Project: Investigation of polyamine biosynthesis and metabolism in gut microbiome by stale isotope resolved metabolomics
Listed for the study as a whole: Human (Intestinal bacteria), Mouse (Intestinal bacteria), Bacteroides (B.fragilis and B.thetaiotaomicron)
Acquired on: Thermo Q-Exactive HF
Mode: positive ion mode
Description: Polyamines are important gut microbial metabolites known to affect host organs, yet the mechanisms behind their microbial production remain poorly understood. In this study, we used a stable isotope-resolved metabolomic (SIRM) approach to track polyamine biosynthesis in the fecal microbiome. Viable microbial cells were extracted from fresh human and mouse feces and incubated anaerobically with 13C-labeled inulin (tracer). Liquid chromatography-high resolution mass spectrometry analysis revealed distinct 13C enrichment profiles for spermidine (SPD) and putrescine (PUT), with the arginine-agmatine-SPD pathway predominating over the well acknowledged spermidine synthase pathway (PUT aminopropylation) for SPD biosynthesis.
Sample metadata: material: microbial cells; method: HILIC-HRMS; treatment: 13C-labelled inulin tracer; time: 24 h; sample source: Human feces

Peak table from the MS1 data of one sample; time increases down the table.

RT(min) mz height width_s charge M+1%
6.93 166.072 9.7e5 12 - -
6.93 194.117 9.1e5 13 - -
6.93 168.079 8.1e5 9 1 11
6.93 282.111 3.1e5 5 - -
6.93 119.081 3.0e5 2 - -
6.93 152.074 2.8e5 5 - -
6.93 167.075 2.2e5 4 - -
6.95 116.074 2.3e6 8 - -
6.96 74.061 2.0e6 3 - -
6.96 346.172 2.1e5 15 - -
6.96 80.050 1.5e6 4 - -
6.96 349.190 2.1e5 20 - -
6.97 119.080 2.5e5 2 - -
6.98 281.096 2.4e5 11 - -
6.99 150.067 3.9e5 3 - -
6.99 73.065 2.2e6 2 - -
6.99 116.037 1.6e6 2 - -
6.99 116.103 1.2e6 2 - -
6.99 130.159 7.7e5 12 - -
6.99 280.104 7.2e5 12 - -
6.99 116.063 5.8e5 2 - -
6.99 116.080 4.3e5 2 - -
6.99 284.117 2.8e5 10 - -
7.00 116.038 9.0e5 4 - -
7.03 150.067 3.2e5 4 - -
7.03 146.154 3.2e5 4 - -
7.04 189.123 2.4e6 27 - -
7.04 231.134 2.3e6 16 1 11
7.04 73.065 2.2e6 4 - -
7.04 121.087 2.0e6 9 - -
7.04 114.055 5.9e5 9 - -
7.04 145.122 4.6e5 4 - -
7.04 103.125 2.4e5 2 - -
7.04 84.045 2.3e5 2 - -
7.04 102.125 2.0e5 3 - -
7.04 372.101 2.0e5 3 - -
7.09 121.087 2.5e6 8 - -
7.09 74.097 2.4e6 18 1 6
7.09 117.068 2.0e6 6 1 7
7.09 119.081 5.2e5 13 - -
7.09 120.084 4.9e5 16 - -
7.09 174.160 3.8e5 9 - -
7.09 190.126 3.5e5 14 - -
7.09 173.092 2.2e5 12 - -
7.09 177.087 2.1e5 4 - -
7.09 149.045 2.0e5 2 - -
7.09 171.138 2.0e5 12 - -
7.09 394.222 2.1e5 4 - -
7.12 388.255 3.2e5 9 - -
7.13 136.076 2.6e6 4 - -
7.13 516.228 1.6e6 9 1 21
7.13 582.324 3.9e5 8 1 41
7.13 416.261 2.4e5 3 - -
7.13 116.104 1.0e6 12 - -
7.13 161.136 8.9e5 4 - -
7.15 149.045 2.2e5 2 - -
7.15 129.091 2.0e5 4 - -
7.15 150.067 2.9e5 3 - -
7.15 388.127 2.4e5 2 - -
7.16 371.101 9.0e5 3 1 27
7.17 73.065 2.7e6 3 - -
7.17 116.067 2.5e6 4 - -
7.17 133.086 1.8e6 3 - -
7.17 116.038 1.2e6 3 - -
7.17 116.105 6.3e5 4 - -
7.17 116.078 5.5e5 6 - -
7.17 116.080 4.1e5 8 - -
7.17 99.081 2.5e5 7 - -
7.17 495.204 2.2e5 14 - -
7.17 90.092 2.1e5 2 - -
7.20 116.067 1.5e6 3 - -
7.20 123.044 1.4e6 9 - -
7.20 147.044 8.1e5 8 1 12
7.20 119.049 6.5e5 6 - -
7.20 134.060 3.0e5 11 - -
7.20 135.101 2.9e5 15 - -
7.20 190.144 2.5e5 11 - -
7.20 184.085 2.2e5 4 - -
7.20 372.101 2.1e5 1 - -
7.22 161.136 2.4e6 5 - -
7.22 327.158 6.1e5 15 - -
7.22 137.079 4.7e5 5 - -
7.22 191.111 3.3e5 12 - -
7.22 265.213 3.2e5 12 - -
7.22 103.125 2.3e5 2 - -
7.23 383.154 1.6e6 22 1 19
7.23 317.218 1.5e6 15 1 19
7.23 582.239 1.2e6 10 1 34
7.23 294.181 1.1e6 11 1 15
7.23 221.102 8.9e5 22 1 14
7.23 239.224 5.6e5 40 - -
7.23 401.165 5.0e5 25 1 24
7.23 264.210 4.7e5 11 - -
7.23 498.214 3.3e5 8 1 27
7.23 402.245 3.0e5 17 - -
7.23 416.261 2.5e5 10 - -
7.23 497.211 2.5e5 8 - -
7.23 660.354 2.5e5 11 - -
7.23 241.222 2.5e5 3 - -
7.25 121.088 3.8e5 2 - -
